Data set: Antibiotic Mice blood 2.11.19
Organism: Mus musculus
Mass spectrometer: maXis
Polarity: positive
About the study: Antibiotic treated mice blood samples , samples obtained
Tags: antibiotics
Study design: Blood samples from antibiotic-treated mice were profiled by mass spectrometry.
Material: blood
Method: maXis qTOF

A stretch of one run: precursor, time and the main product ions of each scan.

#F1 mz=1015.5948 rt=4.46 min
m/z 337.2457 (10) m/z 462.2702 (100) m/z 463.2710 (27) m/z 464.2676 (14) m/z 480.2794 (76) m/z 481.2817 (26) m/z 482.2552 (5) m/z 482.2841 (16) m/z 498.2459 (6) m/z 498.2863 (64) m/z 499.2878 (20) m/z 500.2809 (8) m/z 516.3005 (42) m/z 517.3016 (10)

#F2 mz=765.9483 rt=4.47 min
m/z 337.2492 (18) m/z 462.2657 (100) m/z 463.2691 (23) m/z 464.2674 (14) m/z 465.2880 (9) m/z 480.2199 (8) m/z 480.2754 (51) m/z 481.2806 (26) m/z 482.2827 (9) m/z 498.2886 (55) m/z 499.2952 (33) m/z 500.2831 (9) m/z 516.3035 (51) m/z 517.3056 (16)

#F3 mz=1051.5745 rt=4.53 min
m/z 462.2705 (25) m/z 463.2724 (12) m/z 480.2734 (30) m/z 481.2787 (14) m/z 498.2868 (65) m/z 499.2928 (28) m/z 516.2958 (100) m/z 517.3060 (35) m/z 533.3278 (64) m/z 534.3276 (22) m/z 538.2818 (21) m/z 1031.6005 (98) m/z 1032.5984 (67) m/z 1033.5833 (31)

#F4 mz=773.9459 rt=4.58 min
m/z 337.2513 (10) m/z 338.2541 (3) m/z 462.2659 (100) m/z 463.2700 (29) m/z 464.2659 (8) m/z 480.2765 (73) m/z 481.2791 (20) m/z 482.2804 (6) m/z 498.2876 (69) m/z 499.2917 (22) m/z 500.2878 (7) m/z 516.2979 (39) m/z 517.3013 (11) m/z 518.2964 (3)

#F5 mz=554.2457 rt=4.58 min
m/z 184.0693 (3) m/z 208.0976 (2) m/z 337.2470 (2) m/z 405.1259 (1) m/z 422.1632 (2) m/z 484.2492 (2) m/z 518.1985 (1) m/z 519.2426 (2) m/z 534.1865 (1) m/z 536.2350 (12) m/z 537.1947 (1) m/z 537.2394 (3) m/z 538.2254 (1) m/z 554.2469 (100)

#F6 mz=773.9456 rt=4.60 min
m/z 337.2495 (11) m/z 338.2531 (3) m/z 462.2607 (100) m/z 463.2650 (36) m/z 464.2619 (10) m/z 480.2710 (76) m/z 481.2742 (26) m/z 482.2757 (5) m/z 498.2822 (72) m/z 499.2843 (23) m/z 500.2845 (8) m/z 516.2915 (39) m/z 517.2946 (11) m/z 518.2939 (3)

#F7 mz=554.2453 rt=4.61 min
m/z 127.0347 (1) m/z 135.1107 (1) m/z 163.9833 (1) m/z 184.0719 (3) m/z 189.1562 (1) m/z 227.1374 (1) m/z 376.1928 (1) m/z 500.1905 (2) m/z 502.2657 (2) m/z 518.2182 (4) m/z 536.2385 (15) m/z 537.2330 (2) m/z 538.2625 (2) m/z 554.2455 (100)

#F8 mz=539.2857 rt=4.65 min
m/z 81.0707 (6) m/z 148.0032 (100) m/z 227.1403 (6) m/z 359.2320 (6) m/z 369.1784 (5) m/z 395.2578 (19) m/z 396.2606 (11) m/z 413.2675 (23) m/z 484.2488 (26) m/z 485.2441 (7) m/z 502.2612 (11) m/z 503.2677 (8) m/z 520.2813 (10) m/z 537.2891 (6)

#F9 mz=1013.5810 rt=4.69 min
m/z 126.0258 (6) m/z 337.2511 (15) m/z 462.2629 (89) m/z 463.2683 (32) m/z 464.2545 (8) m/z 480.2743 (100) m/z 481.2749 (28) m/z 482.2758 (9) m/z 498.2877 (63) m/z 499.2890 (21) m/z 500.2829 (10) m/z 515.3101 (6) m/z 516.2979 (20) m/z 517.3007 (6)

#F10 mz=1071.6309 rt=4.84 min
m/z 480.2774 (8) m/z 498.2971 (18) m/z 502.3005 (18) m/z 503.3104 (9) m/z 516.3099 (20) m/z 520.3115 (100) m/z 521.3171 (30) m/z 522.3154 (13) m/z 538.2888 (11) m/z 538.3273 (9) m/z 556.3297 (18) m/z 557.3371 (16) m/z 573.3679 (7) m/z 906.5901 (6)

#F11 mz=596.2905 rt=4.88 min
m/z 139.0744 (4) m/z 175.1435 (4) m/z 184.0743 (22) m/z 185.0912 (6) m/z 546.2270 (4) m/z 554.1635 (5) m/z 554.2313 (7) m/z 558.2463 (5) m/z 560.2548 (7) m/z 578.2775 (15) m/z 579.2771 (14) m/z 580.2731 (7) m/z 594.2727 (21) m/z 596.2968 (100)

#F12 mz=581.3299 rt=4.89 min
m/z 134.1062 (6) m/z 137.0861 (6) m/z 148.0023 (100) m/z 149.9958 (6) m/z 181.1006 (6) m/z 184.0783 (8) m/z 193.0678 (6) m/z 308.1548 (5) m/z 417.2784 (6) m/z 447.3710 (7) m/z 526.3135 (11) m/z 543.2897 (9) m/z 544.2391 (6) m/z 544.3041 (22)
